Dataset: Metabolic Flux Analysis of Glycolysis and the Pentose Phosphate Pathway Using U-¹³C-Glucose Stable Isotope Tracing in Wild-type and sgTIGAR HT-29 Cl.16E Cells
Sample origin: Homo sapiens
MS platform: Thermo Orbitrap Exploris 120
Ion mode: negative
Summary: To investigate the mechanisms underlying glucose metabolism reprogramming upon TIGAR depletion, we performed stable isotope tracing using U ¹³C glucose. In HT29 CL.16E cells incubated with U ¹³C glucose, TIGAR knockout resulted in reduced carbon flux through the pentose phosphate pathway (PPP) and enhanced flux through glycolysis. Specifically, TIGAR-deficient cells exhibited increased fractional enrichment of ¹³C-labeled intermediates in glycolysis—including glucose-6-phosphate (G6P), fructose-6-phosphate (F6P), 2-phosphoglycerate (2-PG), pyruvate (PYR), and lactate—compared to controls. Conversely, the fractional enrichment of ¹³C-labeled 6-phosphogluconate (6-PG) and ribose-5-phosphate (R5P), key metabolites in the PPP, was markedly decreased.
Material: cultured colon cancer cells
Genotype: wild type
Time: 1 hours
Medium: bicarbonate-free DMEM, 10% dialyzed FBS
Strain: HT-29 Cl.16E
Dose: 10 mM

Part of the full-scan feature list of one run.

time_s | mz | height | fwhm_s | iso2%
149 | 458.0998 | 1.9e5 | 4 | -
149 | 132.0125 | 1.8e6 | 3 | -
149 | 376.0965 | 2.6e5 | 8 | -
149 | 294.0935 | 1.9e5 | 7 | -
149 | 203.0824 | 2.9e5 | 1 | -
149 | 166.0179 | 1.2e6 | 1 | 15
150 | 201.0881 | 1.9e5 | 3 | -
150 | 285.0893 | 8.5e5 | 4 | 7
150 | 157.0367 | 6.3e5 | 1 | -
150 | 529.1731 | 2.2e5 | 5 | -
150 | 217.0030 | 7.5e5 | 3 | -
150 | 288.0766 | 3.3e5 | 5 | -
150 | 518.2435 | 2.6e5 | 3 | -
151 | 215.0649 | 8.9e5 | 6 | -
151 | 447.1701 | 3.8e5 | 5 | -
151 | 343.1723 | 3.3e5 | 4 | -
151 | 299.1379 | 2.6e5 | 4 | -
151 | 168.9894 | 6.2e5 | 7 | -
151 | 310.1133 | 4.6e5 | 3 | -
151 | 253.1445 | 2.9e5 | 6 | -
151 | 201.0710 | 1.8e5 | 4 | -
151 | 157.0367 | 1.4e6 | 3 | -
151 | 164.0717 | 7.4e5 | 3 | -
151 | 209.1547 | 5.4e5 | 4 | -
151 | 365.1669 | 4.5e5 | 4 | -
151 | 131.0844 | 3.6e5 | 4 | -
151 | 128.0354 | 3.1e5 | 38 | -
151 | 114.0309 | 2.9e5 | 3 | -
151 | 293.1755 | 2.1e5 | 6 | -
151 | 194.9058 | 1.8e5 | 5 | -
152 | 272.0990 | 4.4e5 | 5 | -
152 | 188.0460 | 3.8e5 | 5 | -
152 | 89.0244 | 3.5e5 | 17 | -
152 | 383.1085 | 2.2e5 | 2 | -
152 | 242.0143 | 2.1e5 | 3 | -
152 | 74.0247 | 2.0e5 | 14 | -
152 | 378.1205 | 1.8e5 | 4 | -
152 | 97.0043 | 2.7e5 | 3 | -
152 | 116.9286 | 5.5e5 | 12 | -
152 | 119.9470 | 3.0e5 | 12 | -
152 | 358.0842 | 1.9e5 | 4 | -
152 | 356.1591 | 7.9e5 | 4 | -
152 | 202.0788 | 7.2e5 | 5 | -
152 | 159.0928 | 4.1e5 | 4 | -
152 | 116.0506 | 3.8e5 | 2 | -
152 | 438.1621 | 2.7e5 | 4 | -
152 | 111.0200 | 2.3e5 | 6 | -
153 | 429.1543 | 4.4e5 | 3 | -
153 | 261.0412 | 4.1e5 | 4 | -
153 | 204.0859 | 1.4e6 | 4 | -
153 | 168.9893 | 6.1e5 | 1 | -
153 | 116.0506 | 4.0e5 | 2 | -
153 | 225.0645 | 6.9e5 | 4 | -
153 | 288.0602 | 6.4e5 | 4 | -
153 | 130.0911 | 2.6e5 | 4 | -
153 | 134.8947 | 2.4e5 | 12 | -
154 | 307.0676 | 4.0e5 | 4 | -
154 | 285.0855 | 9.3e5 | 4 | -
155 | 85.0043 | 3.9e5 | 24 | -
155 | 389.0706 | 1.8e5 | 4 | -
155 | 115.0513 | 3.4e5 | 1 | -
155 | 145.0529 | 8.4e5 | 1 | -
155 | 143.9914 | 3.0e5 | 2 | -
156 | 116.9286 | 5.4e5 | 2 | -
156 | 87.0564 | 3.0e5 | 2 | -
157 | 125.0357 | 1.0e6 | 2 | -
157 | 87.0564 | 5.5e5 | 1 | -
157 | 158.9391 | 2.1e5 | 20 | -
157 | 116.9286 | 5.8e5 | 3 | -
158 | 168.9894 | 6.4e5 | 5 | -
158 | 142.0203 | 2.1e5 | 15 | -
158 | 315.0810 | 7.8e5 | 4 | -
158 | 117.0576 | 3.3e5 | 2 | -
158 | 127.0423 | 2.4e5 | 2 | -
158 | 274.0714 | 1.4e6 | 6 | 30
158 | 146.9660 | 5.4e5 | 2 | -
158 | 112.0517 | 4.4e5 | 12 | -
158 | 235.9737 | 3.8e5 | 58 | -
158 | 318.0555 | 2.7e5 | 4 | -
158 | 173.0568 | 2.2e5 | 5 | -
158 | 87.0564 | 6.8e5 | 3 | -
158 | 236.0881 | 3.1e5 | 4 | -
158 | 299.0838 | 2.5e5 | 5 | -
159 | 115.0513 | 1.8e6 | 4 | 17
159 | 101.0356 | 4.7e5 | 4 | -
159 | 305.0231 | 4.6e5 | 12 | -
159 | 84.0091 | 4.1e5 | 4 | -
159 | 291.0366 | 2.0e5 | 4 | -
159 | 397.0839 | 2.0e5 | 4 | -
159 | 237.0913 | 1.9e5 | 4 | -
159 | 125.0357 | 1.2e6 | 4 | -
159 | 387.0262 | 3.4e5 | 12 | -
159 | 112.9856 | 3.3e5 | 5 | -
159 | 72.9931 | 1.8e5 | 6 | -
159 | 144.0496 | 1.0e6 | 2 | -
159 | 366.0976 | 3.5e5 | 3 | -
159 | 223.0200 | 2.9e5 | 12 | -
159 | 132.0125 | 2.6e5 | 4 | -
159 | 97.0407 | 2.3e5 | 4 | -
159 | 143.9915 | 3.4e5 | 11 | -
160 | 357.0615 | 2.6e5 | 4 | -
160 | 272.0550 | 2.4e5 | 5 | -
160 | 119.0454 | 1.9e5 | 3 | -
160 | 202.0263 | 2.1e5 | 28 | -
160 | 236.9713 | 2.0e5 | 15 | -
160 | 116.9725 | 2.1e5 | 8 | -
161 | 201.0255 | 1.6e6 | 58 | 16
161 | 217.0030 | 1.3e6 | 16 | -
161 | 234.9758 | 4.2e5 | 17 | -
161 | 106.9809 | 3.5e5 | 4 | -
161 | 222.0983 | 6.0e5 | 4 | -
161 | 258.0749 | 4.3e5 | 3 | -
161 | 283.0286 | 2.0e5 | 12 | -
161 | 146.9660 | 8.4e5 | 3 | -
162 | 168.9894 | 6.1e5 | 6 | -
162 | 233.0863 | 2.6e5 | 6 | -
162 | 281.1078 | 1.9e6 | 5 | -
162 | 251.0972 | 1.9e6 | 5 | 6
162 | 217.1095 | 6.0e5 | 4 | -
162 | 88.0404 | 3.2e5 | 13 | -
162 | 128.0354 | 4.2e5 | 2 | -
162 | 112.0517 | 4.0e5 | 4 | -
163 | 263.0972 | 3.6e5 | 7 | -
163 | 236.9799 | 3.0e5 | 4 | -
165 | 128.0354 | 9.4e5 | 4 | 4
165 | 230.0468 | 1.2e6 | 2 | -
165 | 89.0244 | 3.9e5 | 1 | -
165 | 206.0024 | 3.2e5 | 4 | 34
165 | 394.0530 | 2.1e5 | 4 | -
165 | 319.0768 | 4.3e5 | 3 | 8
165 | 134.8947 | 2.5e5 | 7 | -
166 | 233.0214 | 1.0e6 | 4 | 5
166 | 119.9470 | 2.8e5 | 5 | -
166 | 151.0612 | 4.7e5 | 5 | -
166 | 128.0354 | 5.7e5 | 2 | -
167 | 168.9894 | 5.2e5 | 3 | -
167 | 182.0128 | 2.8e5 | 2 | -
167 | 171.9469 | 9.1e5 | 1 | -
167 | 260.0574 | 4.0e5 | 2 | -
168 | 88.0404 | 7.7e5 | 6 | -
168 | 188.0453 | 1.1e6 | 1 | -
168 | 174.0020 | 8.4e5 | 1 | -
168 | 204.0481 | 8.2e5 | 1 | -
168 | 249.0788 | 2.0e5 | 2 | -
168 | 171.0274 | 7.9e5 | 1 | -
168 | 80.9168 | 6.4e5 | 1 | -
169 | 78.9189 | 1.1e6 | 1 | -
169 | 171.0275 | 8.6e5 | 5 | -
169 | 146.9831 | 3.2e5 | 9 | -
169 | 277.0242 | 2.0e5 | 6 | -
169 | 187.0452 | 9.0e5 | 1 | -
169 | 141.0170 | 1.7e6 | 2 | -
169 | 91.0311 | 7.9e5 | 2 | -
169 | 187.0362 | 3.9e5 | 5 | -
169 | 120.0316 | 2.7e5 | 101 | -
169 | 425.0653 | 1.9e5 | 5 | -
170 | 313.0517 | 3.2e5 | 3 | -
170 | 352.0989 | 1.8e5 | 4 | -
170 | 204.0481 | 1.6e6 | 4 | -
170 | 115.0207 | 1.2e6 | 5 | -
170 | 165.8944 | 4.5e5 | 3 | -
170 | 202.0414 | 4.4e5 | 6 | -
170 | 163.8965 | 3.9e5 | 4 | -
170 | 333.1272 | 3.6e5 | 3 | -
170 | 291.0573 | 2.7e5 | 5 | -
170 | 438.2175 | 2.3e5 | 2 | -
170 | 319.1310 | 2.3e5 | 3 | -
170 | 203.0866 | 1.1e6 | 5 | -
170 | 300.0275 | 7.5e5 | 2 | -
170 | 189.0462 | 6.6e5 | 5 | -
170 | 318.0287 | 6.3e5 | 3 | -
170 | 281.0991 | 4.1e5 | 2 | -
170 | 94.0387 | 2.4e5 | 4 | -
170 | 320.0114 | 2.1e5 | 2 | -
171 | 146.0823 | 1.7e6 | 3 | -
171 | 193.0620 | 9.4e5 | 5 | -
171 | 298.0296 | 9.1e5 | 2 | -
171 | 459.1960 | 9.0e5 | 2 | -
171 | 300.1064 | 5.4e5 | 3 | -
171 | 226.0892 | 4.6e5 | 2 | -
171 | 442.1306 | 3.0e5 | 3 | -
171 | 275.0210 | 2.0e5 | 2 | -
171 | 517.1546 | 1.8e5 | 2 | -
171 | 202.0788 | 1.8e6 | 5 | -
171 | 316.1209 | 1.6e6 | 3 | -
171 | 437.2140 | 1.4e6 | 2 | -
171 | 315.1246 | 5.5e5 | 2 | -
171 | 276.0620 | 4.5e5 | 4 | -
171 | 322.0094 | 2.7e5 | 3 | -
171 | 524.1337 | 1.8e5 | 3 | -
171 | 112.0517 | 4.7e5 | 12 | -
171 | 278.0591 | 2.8e5 | 2 | -
171 | 244.0998 | 2.1e5 | 3 | -
171 | 346.0908 | 2.0e5 | 4 | -
171 | 221.0123 | 1.1e6 | 5 | -
171 | 87.0088 | 9.8e5 | 5 | -
171 | 114.0244 | 3.7e5 | 6 | -
171 | 412.1201 | 2.3e5 | 3 | -
172 | 168.9894 | 6.1e5 | 6 | -
172 | 261.0466 | 3.0e5 | 4 | -
